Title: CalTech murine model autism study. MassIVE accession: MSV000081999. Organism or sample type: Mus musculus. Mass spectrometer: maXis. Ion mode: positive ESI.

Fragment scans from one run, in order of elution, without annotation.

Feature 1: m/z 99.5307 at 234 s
-----
96.0102 459
87.0042 1000
78.0000 115
-----

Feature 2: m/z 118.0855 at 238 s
-----
118.0834 1000
113.0331 62
100.0723 86
85.0048 107
-----

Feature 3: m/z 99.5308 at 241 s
-----
96.0088 1000
90.9467 745
87.0023 681
-----

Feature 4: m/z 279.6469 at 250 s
-----
241.0995 222
240.1005 242
236.9705 195
216.9801 242
194.0082 195
185.0780 436
184.0721 1000
168.0546 248
140.9959 215
139.0263 550
131.0008 255
124.9997 423
104.1035 571
81.0702 510
-----

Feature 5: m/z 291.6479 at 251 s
-----
283.1453 1000
264.1367 320
240.1114 640
216.9803 320
209.0265 320
193.0083 413
192.9473 347
184.0697 720
174.0757 347
161.9689 573
154.9429 400
139.0301 400
119.0819 347
113.9654 360
-----

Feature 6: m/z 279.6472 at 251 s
-----
252.0812 537
240.0963 1000
219.0411 593
208.0484 407
194.9841 685
193.9971 537
184.0741 778
176.0392 667
172.9562 630
167.0243 648
154.0699 685
124.9990 1000
104.1066 463
84.9984 778
-----

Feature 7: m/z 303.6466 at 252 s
-----
279.0467 447
263.9616 579
247.7936 592
224.9310 619
224.1026 395
212.2328 342
184.0766 592
182.9440 329
167.0451 1000
131.0031 382
125.0067 447
112.9892 434
104.1032 724
79.0534 342
-----

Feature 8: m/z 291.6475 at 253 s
-----
247.9726 755
240.1202 911
228.2025 1000
221.0869 489
218.9754 533
201.1668 622
185.1404 444
184.0756 800
182.9614 467
167.9355 889
158.0390 489
125.0194 555
123.0904 467
119.0832 689
-----

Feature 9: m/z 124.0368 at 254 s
-----
124.0396 1000
117.9540 299
113.9470 234
112.0290 364
79.0512 338
-----

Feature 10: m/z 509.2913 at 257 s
-----
509.2945 1000
491.2690 121
451.1596 94
427.2797 113
421.2742 124
393.2168 113
385.2528 102
309.2001 97
227.0453 89
190.0963 89
185.0786 94
183.1135 89
171.1133 124
145.0988 97
-----

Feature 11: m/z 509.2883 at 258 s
-----
509.2885 1000
481.3112 75
463.2808 93
416.8987 85
403.2657 68
399.7700 72
394.1402 75
381.2068 73
337.3572 72
237.1293 97
202.1699 116
185.1033 66
171.0818 85
121.0613 83
-----

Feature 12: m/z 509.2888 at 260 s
-----
509.2919 1000
449.2689 139
441.3458 90
433.7341 120
403.2614 126
363.2036 355
283.7997 87
240.9510 87
234.9752 93
199.1030 98
184.0715 112
183.1184 120
175.1128 126
135.0796 180
-----

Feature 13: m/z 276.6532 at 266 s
-----
274.9458 700
273.0986 650
254.1519 700
252.1578 800
251.9148 900
208.0481 550
184.0674 1000
182.0771 875
172.9516 600
165.0461 725
163.0184 975
146.9731 575
130.9973 725
118.9245 600
-----

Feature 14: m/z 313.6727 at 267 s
-----
313.6705 1000
311.6663 92
296.1507 61
286.1588 123
278.8471 65
275.8384 73
267.9500 77
267.1348 67
210.9677 61
181.9723 77
172.9552 134
167.0177 63
154.9386 84
105.1048 69
-----

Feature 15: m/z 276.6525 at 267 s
-----
268.1541 1000
234.0245 417
228.9891 323
226.0106 344
221.2249 281
219.8732 333
214.9351 271
210.9788 240
187.9859 333
180.9556 479
162.9475 354
123.1128 302
104.1060 250
86.0995 260
-----

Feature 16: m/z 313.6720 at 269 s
-----
313.6694 1000
268.1215 325
265.1255 325
263.2121 377
261.2355 390
254.9817 351
246.9896 325
216.1198 428
198.9690 364
193.9470 338
184.0751 688
180.0555 364
149.0591 390
125.0031 390
-----

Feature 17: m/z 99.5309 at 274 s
-----
97.0081 413
96.0099 467
95.9592 467
88.0250 533
87.0048 1000
78.9403 547
77.9541 413
-----

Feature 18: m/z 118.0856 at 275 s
-----
118.0842 1000
75.0544 153
-----

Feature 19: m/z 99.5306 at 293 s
-----
96.0105 1000
91.0134 128
87.0062 702
-----

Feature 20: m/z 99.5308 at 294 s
-----
90.9515 395
88.9482 165
87.0042 1000
-----

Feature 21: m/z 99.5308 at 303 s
-----
96.0086 966
93.0006 237
87.0064 1000
-----

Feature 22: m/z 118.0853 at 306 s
-----
118.0844 1000
106.9959 107
98.9650 55
76.9344 49
-----

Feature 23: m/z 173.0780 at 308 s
-----
173.0787 1000
171.0676 26
167.9537 33
167.9116 26
156.9751 30
150.0165 68
149.9933 35
149.9411 122
143.0362 34
133.9089 25
133.0783 20
131.9331 42
130.0608 21
104.0066 26
-----

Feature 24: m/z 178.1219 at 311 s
-----
178.1197 1000
168.9268 79
167.0233 82
159.0067 62
149.0067 206
130.9993 69
120.0512 93
119.0500 41
-----

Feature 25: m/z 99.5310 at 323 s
-----
96.0101 1000
95.0067 563
87.0030 364
86.9785 636
-----

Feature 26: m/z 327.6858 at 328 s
-----
327.6863 1000
300.6727 180
299.6741 417
291.1651 476
271.9485 170
268.7951 141
265.9809 180
258.0978 141
254.9620 175
216.9759 136
184.0713 160
177.0308 155
131.0004 141
104.1099 155
-----

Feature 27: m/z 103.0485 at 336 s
-----
103.0524 37
100.0324 137
99.0272 49
97.0283 550
97.0020 43
90.9525 51
88.0225 1000
79.0176 226
-----

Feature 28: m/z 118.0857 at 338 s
-----
118.0859 1000
79.0180 100
-----

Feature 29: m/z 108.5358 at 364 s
-----
106.6965 46
106.5215 151
99.0043 146
98.5122 1000
97.5155 105
96.0116 172
87.0014 109
-----

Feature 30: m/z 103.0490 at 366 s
-----
103.0509 56
100.0202 56
97.0286 339
88.0769 57
88.0226 1000
79.0540 36
79.0174 321
-----

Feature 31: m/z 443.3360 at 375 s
-----
443.3316 1000
441.2318 86
439.5201 71
394.8684 86
391.9576 123
382.0767 59
380.0818 71
379.8909 108
374.8384 77
346.9262 99
284.1172 65
199.9774 68
173.0758 80
120.0780 182
-----

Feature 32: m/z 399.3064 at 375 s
-----
399.3047 1000
380.7430 58
369.8671 61
369.7882 58
361.9342 51
337.1993 40
330.8698 48
328.6563 56
262.9524 78
182.9463 73
115.0721 45
81.0701 40
80.9464 45
-----

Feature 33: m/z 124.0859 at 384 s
-----
124.0884 1000
116.9700 75
107.0710 190
90.9459 44
80.9544 151
79.0529 83
-----

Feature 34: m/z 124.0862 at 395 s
-----
124.0848 1000
115.9648 111
102.9716 150
100.9445 121
-----

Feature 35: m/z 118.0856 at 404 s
-----
118.0865 1000
90.9010 55
-----

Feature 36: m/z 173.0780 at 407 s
-----
173.0789 1000
161.9569 86
156.1537 48
153.9547 61
150.1005 61
149.9390 92
131.9282 57
130.0614 124
127.9756 86
-----

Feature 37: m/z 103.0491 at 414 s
-----
103.0510 55
100.0296 37
98.0312 65
97.0276 625
97.0067 50
91.0251 51
89.0145 40
88.0229 1000
82.0205 48
79.0185 287
-----

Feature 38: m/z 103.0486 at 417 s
-----
103.0465 100
100.0324 125
97.0286 682
97.0065 105
88.1168 138
88.0237 1000
79.0171 774
78.9603 125
-----

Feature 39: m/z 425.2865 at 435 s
-----
425.2867 1000
411.2743 27
402.7202 32
398.0865 36
391.0072 26
380.0355 40
369.2126 51
361.2059 43
320.1403 40
228.9933 37
210.7809 26
206.0396 27
163.0160 50
125.0327 55
-----

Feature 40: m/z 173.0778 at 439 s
-----
173.0783 1000
157.0926 92
149.9335 57
149.0226 79
144.9049 89
143.9732 60
131.9318 60
131.0241 35
130.9586 48
128.1007 83
-----

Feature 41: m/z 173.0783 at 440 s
-----
173.0787 1000
150.0204 138
131.9303 153
130.0613 84
126.9734 81
112.9911 87
111.8870 36
101.1213 111
-----

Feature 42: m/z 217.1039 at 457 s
-----
217.1037 1000
215.0878 32
210.9658 35
194.9832 45
176.9504 50
174.9574 69
158.0849 78
153.9377 28
100.0246 41
80.9326 43
-----

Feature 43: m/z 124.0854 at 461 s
-----
124.0879 1000
107.0593 66
83.0596 62
-----

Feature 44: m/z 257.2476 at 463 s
-----
257.2439 1000
223.0185 111
219.1959 82
215.1220 141
194.9246 88
159.1385 82
138.9000 88
131.1030 118
125.0947 114
121.0997 98
115.0766 95
103.0722 69
101.0557 88
89.0570 91
-----

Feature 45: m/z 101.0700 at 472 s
-----
101.0686 1000
99.5306 69
88.0230 130
-----

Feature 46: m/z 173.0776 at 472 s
-----
173.0775 1000
155.9794 68
151.9485 47
150.8982 47
131.9292 43
130.0587 55
106.9620 51
76.9262 26
-----

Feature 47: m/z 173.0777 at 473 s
-----
173.0764 1000
169.9830 115
149.9377 79
130.0578 155
-----

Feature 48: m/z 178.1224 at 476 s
-----
178.1225 1000
149.0094 39
-----

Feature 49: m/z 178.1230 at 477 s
-----
178.1242 1000
153.9376 61
149.0097 119
135.9296 58
130.9981 76
122.0928 73
119.0476 156
-----

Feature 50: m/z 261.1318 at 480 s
-----
261.1293 1000
199.0674 109
186.9836 109
170.0823 84
-----

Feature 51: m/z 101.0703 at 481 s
-----
101.0711 1000
98.0077 96
-----

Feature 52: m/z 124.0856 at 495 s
-----
124.0867 1000
106.0059 48
100.0331 70
100.0199 98
90.0201 112
-----

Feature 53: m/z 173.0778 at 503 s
-----
173.0778 1000
156.8935 71
155.9721 65
132.0049 93
131.0789 140
130.0583 50
-----

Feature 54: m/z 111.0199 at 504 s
-----
109.0409 276
109.0119 257
107.0128 230
106.8510 197
106.0133 783
100.0098 184
99.0113 625
97.0102 1000
96.9718 178
96.0068 355
89.0006 145
88.0071 191
87.0032 349
75.9434 158
-----

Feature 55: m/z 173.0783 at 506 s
-----
173.0787 1000
163.9714 79
155.0379 60
133.9247 57
130.0604 115
116.0616 50
104.9473 84
99.0664 62
-----

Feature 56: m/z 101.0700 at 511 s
-----
101.0690 1000
98.0069 215
89.0040 120
78.9970 143
76.9319 120
-----

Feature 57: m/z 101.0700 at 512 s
-----
101.0724 1000
99.0094 76
88.0234 114
-----

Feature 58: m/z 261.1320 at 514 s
-----
261.1313 1000
259.1680 147
257.8828 106
256.8892 96
246.1115 87
142.9503 142
80.9446 55
-----

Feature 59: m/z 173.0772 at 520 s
-----
173.0785 1000
166.9472 72
158.0704 66
153.9713 45
144.9800 78
143.9704 93
126.9737 66
-----

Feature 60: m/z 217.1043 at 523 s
-----
217.1037 1000
195.0129 81
194.9599 38
151.9396 150
140.0883 88
99.0676 35
-----
